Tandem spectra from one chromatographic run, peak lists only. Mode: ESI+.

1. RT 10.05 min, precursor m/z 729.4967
685.4352|1.000, 686.4384|0.535, 729.4945|0.480, 687.4403|0.123, 309.2796|0.040, 725.8274|0.032, 727.0083|0.031

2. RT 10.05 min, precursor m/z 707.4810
707.4825|1.000, 705.4885|0.126, 704.5067|0.094, 705.8045|0.094, 505.3359|0.093, 551.3333|0.080, 704.8453|0.075, 703.9765|0.049, 283.2552|0.044, 704.9881|0.044, 309.2785|0.037, 552.3361|0.037, 704.5527|0.036, 117.0943|0.035, 267.1561|0.032, 329.2144|0.032, 470.0113|0.032, 583.3762|0.030, 305.1646|0.029, 623.7466|0.028, 683.4620|0.028

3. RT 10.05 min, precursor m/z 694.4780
694.4733|1.000, 186.1262|0.209, 117.0921|0.138, 692.9626|0.101, 691.4473|0.095, 177.1206|0.092, 233.1768|0.078, 244.1632|0.074, 310.2764|0.068, 641.4653|0.060, 691.2796|0.060, 692.0052|0.060, 81.0311|0.057, 640.9468|0.057, 692.5214|0.057, 175.1172|0.056, 273.1809|0.056, 630.7493|0.056, 692.4840|0.056, 467.8124|0.054, 345.1330|0.053, 618.1486|0.051, 313.2053|0.050, 191.0310|0.048, 195.1496|0.048, 204.0901|0.048, 380.7471|0.048, 390.2688|0.048

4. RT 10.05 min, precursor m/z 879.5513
217.1049|1.000, 795.5349|0.115, 796.0360|0.103, 218.1071|0.097, 796.5407|0.058, 751.5081|0.034

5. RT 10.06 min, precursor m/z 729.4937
685.4362|1.000, 729.4962|0.782, 686.4391|0.643, 687.4425|0.157, 725.8338|0.097, 309.2798|0.055, 726.1587|0.048, 727.5107|0.042, 725.4896|0.037, 688.4398|0.037, 727.0124|0.035, 726.4995|0.034

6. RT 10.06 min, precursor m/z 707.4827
707.4804|1.000, 705.8143|0.106, 705.4857|0.072, 704.4771|0.060, 705.0042|0.056, 309.2830|0.051, 703.9870|0.047, 186.1250|0.041, 247.8271|0.039, 656.2552|0.028, 561.3557|0.027, 703.4792|0.022, 566.3684|0.021, 309.2531|0.020, 705.1747|0.020, 705.5896|0.020, 306.2190|0.020, 388.2702|0.020, 612.9043|0.020, 704.4049|0.019

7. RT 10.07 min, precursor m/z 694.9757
694.9694|1.000, 309.2740|0.169, 693.4716|0.157, 115.0738|0.123, 117.0883|0.123, 137.1068|0.121, 273.1856|0.113, 267.1765|0.111, 692.4994|0.105, 233.1779|0.095, 693.0067|0.086, 81.0332|0.084, 525.3536|0.084, 475.7916|0.081, 204.1576|0.080, 416.2445|0.080, 692.4621|0.080, 260.1937|0.076, 283.2636|0.076, 684.0643|0.070, 135.1024|0.068, 496.8439|0.068, 81.0696|0.066, 670.9931|0.066, 175.1375|0.064, 435.2086|0.062, 351.2315|0.060, 389.2603|0.060

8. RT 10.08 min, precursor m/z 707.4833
707.4821|1.000, 705.4935|0.114, 705.0020|0.077, 705.8132|0.071, 704.4901|0.053, 704.8315|0.053, 704.0107|0.043, 309.2863|0.043, 310.2878|0.040, 703.9881|0.032, 672.9636|0.032, 186.1234|0.029, 267.1772|0.029, 696.4988|0.022, 705.1743|0.022, 244.1702|0.021, 705.9734|0.020, 283.2628|0.020, 258.1651|0.017, 703.4894|0.016, 663.4452|0.016, 286.8613|0.015

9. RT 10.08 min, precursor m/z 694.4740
694.4747|1.000, 117.0926|0.127, 215.1474|0.119, 195.8062|0.081, 175.1359|0.073, 244.1731|0.042, 313.1986|0.039, 692.4882|0.039, 692.5252|0.039, 543.4188|0.037, 691.7761|0.037, 123.0921|0.036, 292.1672|0.036, 623.2947|0.036, 309.2802|0.032, 118.9980|0.031, 248.1676|0.031, 476.8387|0.031, 148.9840|0.030, 429.2804|0.030, 339.2270|0.029, 447.2725|0.029, 363.2658|0.028, 525.3571|0.028, 691.4517|0.028, 691.5138|0.028, 195.1483|0.027, 679.4482|0.027

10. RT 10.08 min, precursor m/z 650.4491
650.4515|1.000, 647.4410|0.358, 648.4630|0.188, 495.3202|0.157, 349.1545|0.135, 647.2878|0.127, 309.2782|0.122, 245.9408|0.118, 293.1038|0.114, 343.3270|0.114, 365.2921|0.114, 631.3210|0.109, 600.4136|0.100, 123.0414|0.096, 646.9577|0.096, 648.6133|0.096, 279.1459|0.092, 303.1245|0.092, 310.2730|0.092, 344.8967|0.092, 152.0928|0.087, 282.1430|0.087, 310.3346|0.087, 322.1690|0.087, 295.2627|0.083, 343.7555|0.083, 562.2960|0.083, 587.4142|0.083

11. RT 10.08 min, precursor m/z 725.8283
685.4346|1.000, 686.4371|0.576, 663.4563|0.154, 687.4377|0.134, 664.4592|0.123, 551.3259|0.109, 439.2034|0.097, 607.3848|0.096, 495.2630|0.092, 725.8353|0.087, 327.0760|0.040, 552.3337|0.040, 383.1412|0.034, 723.9994|0.034, 496.2764|0.032

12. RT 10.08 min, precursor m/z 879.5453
217.1049|1.000, 795.5336|0.163, 796.0344|0.123, 218.1083|0.098, 796.5295|0.061, 876.1317|0.044, 219.1096|0.036
